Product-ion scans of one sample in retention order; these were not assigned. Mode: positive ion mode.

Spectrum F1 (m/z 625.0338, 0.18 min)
393.972 (3), 455.990 (2), 475.995 (3), 477.991 (5), 540.007 (12), 558.017 (4), 622.029 (100), 623.031 (19)

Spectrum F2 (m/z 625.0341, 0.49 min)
393.973 (2), 455.990 (2), 475.994 (3), 477.991 (5), 540.007 (12), 558.018 (4), 622.029 (100), 623.032 (20)

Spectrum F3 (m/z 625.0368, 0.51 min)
393.973 (3), 455.989 (2), 475.996 (2), 477.990 (5), 540.006 (12), 558.017 (4), 622.029 (100), 623.032 (19)

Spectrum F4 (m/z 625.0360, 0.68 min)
393.972 (3), 455.990 (2), 475.994 (2), 477.990 (4), 540.007 (12), 558.017 (4), 622.029 (100), 623.031 (19)

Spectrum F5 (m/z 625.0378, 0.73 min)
393.973 (3), 455.990 (2), 475.994 (3), 477.990 (4), 540.007 (12), 558.017 (4), 622.029 (100), 623.032 (20)

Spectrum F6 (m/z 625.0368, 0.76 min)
393.973 (3), 455.990 (2), 475.995 (2), 477.990 (5), 540.007 (12), 558.018 (4), 622.029 (100), 623.032 (19)

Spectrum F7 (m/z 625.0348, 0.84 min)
393.972 (3), 455.988 (2), 475.995 (3), 477.991 (4), 540.007 (12), 558.017 (4), 622.029 (100), 623.032 (19)

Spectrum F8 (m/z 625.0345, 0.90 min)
393.973 (2), 455.990 (2), 475.996 (3), 477.991 (5), 540.007 (12), 558.018 (4), 622.029 (100), 623.032 (19)

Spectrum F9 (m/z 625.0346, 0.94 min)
393.972 (2), 455.988 (2), 475.995 (3), 477.990 (4), 540.007 (12), 558.017 (4), 622.029 (100), 623.032 (20)

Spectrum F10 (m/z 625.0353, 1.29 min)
393.972 (3), 455.988 (2), 475.996 (3), 477.990 (5), 540.006 (12), 558.018 (4), 622.029 (100), 623.031 (19)

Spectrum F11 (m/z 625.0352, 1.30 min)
393.972 (3), 455.988 (2), 475.996 (2), 477.990 (5), 540.007 (12), 558.017 (4), 622.029 (100), 623.032 (19)

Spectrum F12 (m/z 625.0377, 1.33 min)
393.973 (2), 455.990 (2), 475.996 (3), 477.990 (5), 540.007 (12), 558.017 (4), 622.029 (100), 623.032 (20)

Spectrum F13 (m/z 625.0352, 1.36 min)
393.972 (3), 455.988 (2), 475.994 (2), 477.991 (4), 540.007 (13), 558.017 (4), 622.029 (100), 623.032 (19)

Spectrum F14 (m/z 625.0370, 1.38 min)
393.972 (3), 455.989 (2), 475.995 (3), 477.991 (5), 540.006 (12), 558.017 (4), 622.029 (100), 623.031 (19)

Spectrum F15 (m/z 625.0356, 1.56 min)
393.972 (3), 455.988 (2), 475.993 (3), 477.990 (4), 540.007 (12), 558.017 (4), 622.028 (100), 623.031 (19)

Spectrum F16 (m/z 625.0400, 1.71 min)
393.973 (3), 455.988 (2), 475.995 (2), 477.990 (5), 540.007 (12), 558.017 (4), 622.029 (100), 623.032 (19)

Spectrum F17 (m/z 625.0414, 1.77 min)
393.972 (3), 455.988 (2), 475.995 (3), 477.990 (5), 540.007 (12), 558.017 (4), 622.029 (100), 623.032 (19)

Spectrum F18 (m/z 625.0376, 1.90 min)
393.972 (4), 455.990 (3), 475.995 (3), 477.992 (5), 540.007 (12), 558.018 (4), 622.029 (100), 623.031 (18)

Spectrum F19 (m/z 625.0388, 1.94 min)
393.972 (3), 455.989 (3), 475.994 (3), 477.991 (5), 540.006 (12), 558.018 (4), 622.029 (100), 623.032 (19)

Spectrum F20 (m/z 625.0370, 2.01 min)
393.973 (3), 455.989 (2), 475.995 (2), 477.992 (5), 540.007 (12), 558.016 (4), 622.029 (100), 623.031 (20)

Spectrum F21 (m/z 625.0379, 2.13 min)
393.973 (3), 455.989 (2), 475.996 (3), 477.990 (4), 540.007 (12), 558.017 (4), 622.029 (100), 623.032 (20)

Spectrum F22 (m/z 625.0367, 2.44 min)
393.972 (3), 455.988 (3), 475.996 (3), 477.990 (5), 540.006 (13), 558.016 (4), 622.029 (100), 623.032 (19)

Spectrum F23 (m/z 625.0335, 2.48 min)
393.972 (3), 455.988 (2), 475.994 (3), 477.990 (5), 540.007 (12), 558.018 (4), 622.029 (100), 623.032 (19)

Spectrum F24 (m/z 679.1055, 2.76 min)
142.939 (9), 271.091 (8), 351.052 (100), 352.060 (15), 353.044 (9), 373.035 (6), 385.021 (6), 622.034 (18), 679.104 (5)

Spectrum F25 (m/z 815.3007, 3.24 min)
367.108 (11), 368.109 (2), 411.163 (4), 427.130 (100), 428.133 (20), 429.132 (6), 433.145 (5), 815.298 (4)

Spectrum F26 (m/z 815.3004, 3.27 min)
195.065 (3), 195.100 (3), 367.111 (12), 368.110 (4), 411.162 (9), 427.129 (100), 428.130 (14), 429.139 (7), 433.143 (9), 443.105 (5), 497.165 (2), 815.293 (8)

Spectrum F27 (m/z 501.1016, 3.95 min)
163.042 (2), 185.044 (5), 302.042 (4), 317.068 (15), 318.071 (4), 319.070 (3), 324.029 (10), 338.027 (2), 339.050 (100), 340.053 (23), 341.062 (4), 355.016 (7), 356.017 (2), 357.058 (2), 373.029 (4), 391.041 (7), 394.022 (4), 409.053 (6), 410.046 (7), 411.068 (2), 501.099 (65)

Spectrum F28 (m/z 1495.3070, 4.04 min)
163.045 (2), 181.052 (6), 323.059 (2), 324.057 (3), 383.076 (6), 405.052 (3), 521.109 (9), 522.116 (7), 523.113 (4), 561.087 (3), 579.111 (5), 741.137 (3), 757.147 (3), 759.154 (100), 760.154 (50), 761.158 (13), 763.110 (2)

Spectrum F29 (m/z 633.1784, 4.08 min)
175.003 (3), 207.111 (1), 303.088 (2), 323.059 (2), 323.158 (1), 325.067 (4), 326.076 (2), 331.102 (19), 332.101 (3), 383.081 (1), 391.215 (2), 483.118 (4), 487.124 (3), 631.171 (4), 633.179 (100)

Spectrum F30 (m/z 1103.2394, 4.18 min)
163.040 (4), 185.022 (14), 203.033 (2), 221.044 (10), 383.075 (100), 384.079 (23), 385.076 (3), 485.067 (2), 485.102 (3), 743.158 (4)

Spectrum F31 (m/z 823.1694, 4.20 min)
163.039 (4), 287.057 (49), 288.059 (9), 463.088 (100), 464.090 (27), 465.095 (6), 507.050 (3), 529.142 (4), 644.012 (3)

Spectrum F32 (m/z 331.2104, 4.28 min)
153.095 (2), 197.079 (2), 273.166 (2), 329.196 (15), 331.210 (100)

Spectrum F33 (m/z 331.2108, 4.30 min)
111.048 (4), 121.102 (3), 131.002 (4), 136.064 (3), 175.031 (5), 285.142 (3), 285.184 (3), 329.193 (21), 331.211 (100)

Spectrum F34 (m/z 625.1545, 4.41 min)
287.057 (2), 393.972 (4), 455.989 (3), 475.996 (3), 477.991 (5), 540.006 (14), 541.009 (2), 558.018 (4), 622.029 (100), 623.032 (25)

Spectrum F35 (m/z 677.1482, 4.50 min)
147.047 (3), 177.052 (4), 317.070 (4), 324.025 (12), 339.049 (53), 340.049 (6), 361.088 (12), 362.096 (6), 677.148 (100)

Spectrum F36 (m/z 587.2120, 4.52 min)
123.041 (2), 137.060 (2), 177.057 (4), 178.059 (2), 183.102 (2), 201.041 (2), 237.110 (2), 283.154 (2), 293.132 (2), 295.119 (2), 321.101 (2), 323.146 (3), 369.194 (2), 393.155 (2), 493.999 (2), 541.258 (2), 553.169 (2), 558.017 (19), 559.025 (2), 587.209 (100)

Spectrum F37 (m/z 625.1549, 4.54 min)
147.046 (4), 302.044 (4), 317.067 (47), 318.071 (8), 331.956 (2), 393.972 (3), 413.979 (2), 415.974 (2), 455.990 (3), 475.995 (4), 477.991 (6), 540.006 (15), 541.009 (3), 558.016 (5), 622.029 (100), 623.031 (24)

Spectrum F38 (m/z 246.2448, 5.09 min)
70.067 (7), 88.079 (11), 102.093 (6), 105.070 (8), 106.089 (10), 109.068 (11), 121.067 (6), 121.102 (8), 123.118 (7), 133.005 (7), 171.033 (5), 177.011 (5), 180.176 (11), 228.237 (17), 229.237 (7), 246.243 (100)

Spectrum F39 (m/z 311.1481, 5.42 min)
108.022 (4), 119.052 (3), 136.018 (12), 154.027 (5), 226.063 (11), 254.060 (100), 257.045 (2), 270.054 (2), 271.061 (10), 282.055 (80), 283.055 (2), 285.040 (4), 299.058 (9), 300.064 (25)

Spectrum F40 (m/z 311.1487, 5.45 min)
81.069 (3), 108.022 (7), 119.050 (5), 121.029 (3), 121.063 (2), 123.042 (4), 123.082 (3), 123.121 (2), 125.020 (3), 136.017 (6), 154.028 (3), 157.022 (3), 157.101 (2), 170.073 (5), 175.115 (3), 181.086 (3), 195.097 (2), 226.067 (10), 254.060 (100), 270.054 (3), 271.060 (9), 279.123 (3), 282.054 (47), 283.061 (2), 299.054 (6), 300.067 (16), 309.171 (4), 311.148 (3)

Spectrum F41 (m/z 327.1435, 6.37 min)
108.022 (4), 132.058 (6), 133.068 (9), 135.046 (4), 136.018 (8), 154.029 (3), 169.067 (4), 183.081 (3), 184.089 (3), 197.098 (6), 215.109 (12), 223.113 (3), 226.066 (3), 240.080 (8), 259.099 (13), 268.075 (100), 269.079 (11), 271.061 (3), 273.187 (6), 283.171 (4), 284.071 (5), 285.078 (5), 296.070 (96), 297.074 (9), 299.059 (5), 313.072 (9), 314.081 (36), 315.084 (6)

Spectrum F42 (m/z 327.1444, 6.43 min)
108.022 (5), 113.060 (5), 123.044 (4), 123.082 (7), 132.060 (6), 133.066 (4), 136.016 (8), 139.007 (4), 157.020 (6), 173.061 (4), 183.085 (4), 215.108 (22), 217.122 (5), 223.112 (5), 225.133 (5), 240.080 (13), 241.083 (4), 241.123 (5), 259.103 (12), 268.075 (100), 269.081 (15), 273.189 (9), 283.172 (9), 285.073 (6), 296.070 (94), 297.072 (9), 313.072 (14), 314.080 (29)

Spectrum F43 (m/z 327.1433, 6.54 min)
149.061 (11), 163.077 (7), 165.092 (9), 169.103 (7), 173.062 (30), 183.083 (11), 185.098 (7), 187.078 (12), 191.108 (27), 197.098 (30), 197.134 (7), 200.085 (7), 201.093 (7), 203.108 (11), 205.124 (14), 211.115 (7), 215.109 (100), 216.114 (6), 217.125 (15), 225.130 (34), 229.124 (23), 242.134 (7), 243.141 (26), 267.176 (45), 268.074 (9), 285.187 (73), 296.074 (7), 313.182 (8)

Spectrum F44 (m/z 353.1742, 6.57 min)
307.169 (96), 308.172 (16), 309.181 (7), 325.180 (2), 353.174 (100)

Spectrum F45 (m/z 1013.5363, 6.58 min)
353.174 (100), 354.177 (23), 355.180 (3), 371.185 (12), 372.188 (3), 469.252 (2), 492.254 (4), 492.756 (3), 515.256 (4), 515.758 (3), 680.345 (2), 680.848 (2), 683.355 (8), 684.358 (3)

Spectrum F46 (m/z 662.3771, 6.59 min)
191.109 (3), 205.125 (2), 215.109 (7), 225.130 (3), 229.124 (2), 243.140 (7), 245.156 (2), 267.177 (18), 268.180 (4), 275.130 (2), 285.187 (100), 286.191 (20), 287.196 (3), 289.146 (5), 303.198 (16), 304.201 (3), 313.182 (4), 331.193 (86), 332.196 (19), 333.198 (2)

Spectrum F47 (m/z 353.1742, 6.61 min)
293.136 (2), 307.168 (75), 308.173 (15), 309.186 (6), 353.174 (100)

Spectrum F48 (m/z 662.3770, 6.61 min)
191.109 (4), 205.124 (2), 215.109 (6), 225.130 (3), 243.140 (7), 245.156 (3), 267.177 (18), 268.180 (4), 275.130 (2), 285.187 (100), 286.191 (21), 287.196 (3), 289.146 (6), 303.198 (17), 304.201 (4), 313.183 (4), 331.192 (86), 332.196 (19), 333.199 (3)

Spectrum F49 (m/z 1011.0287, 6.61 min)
353.174 (100), 354.178 (18), 371.185 (13), 372.189 (3), 492.254 (3), 515.256 (2), 683.354 (7), 684.361 (2)

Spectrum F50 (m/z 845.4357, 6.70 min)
137.060 (15), 195.103 (13), 197.081 (17), 267.174 (15), 285.187 (100), 286.191 (22), 287.200 (13), 311.147 (14), 313.166 (15), 325.162 (21), 331.193 (18), 446.249 (65), 446.751 (23), 447.251 (22), 447.759 (16), 448.253 (15), 469.252 (61), 469.753 (52), 470.255 (22), 478.758 (14), 492.254 (63), 492.755 (31), 513.234 (19), 515.252 (75), 515.757 (29), 516.253 (17), 517.232 (21), 524.761 (14)

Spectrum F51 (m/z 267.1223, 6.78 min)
121.103 (15), 123.080 (29), 143.088 (14), 155.090 (21), 157.017 (15), 158.112 (18), 186.224 (100), 197.098 (36)

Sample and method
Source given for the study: food metagenome
Acquired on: maXis
Study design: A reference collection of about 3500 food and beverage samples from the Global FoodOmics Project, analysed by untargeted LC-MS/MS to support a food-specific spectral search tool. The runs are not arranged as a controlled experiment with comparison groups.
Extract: ethanol
Method: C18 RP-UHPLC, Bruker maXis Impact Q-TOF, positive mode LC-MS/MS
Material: food and beverage
Title: Global Foodomics dataset 3500
Repository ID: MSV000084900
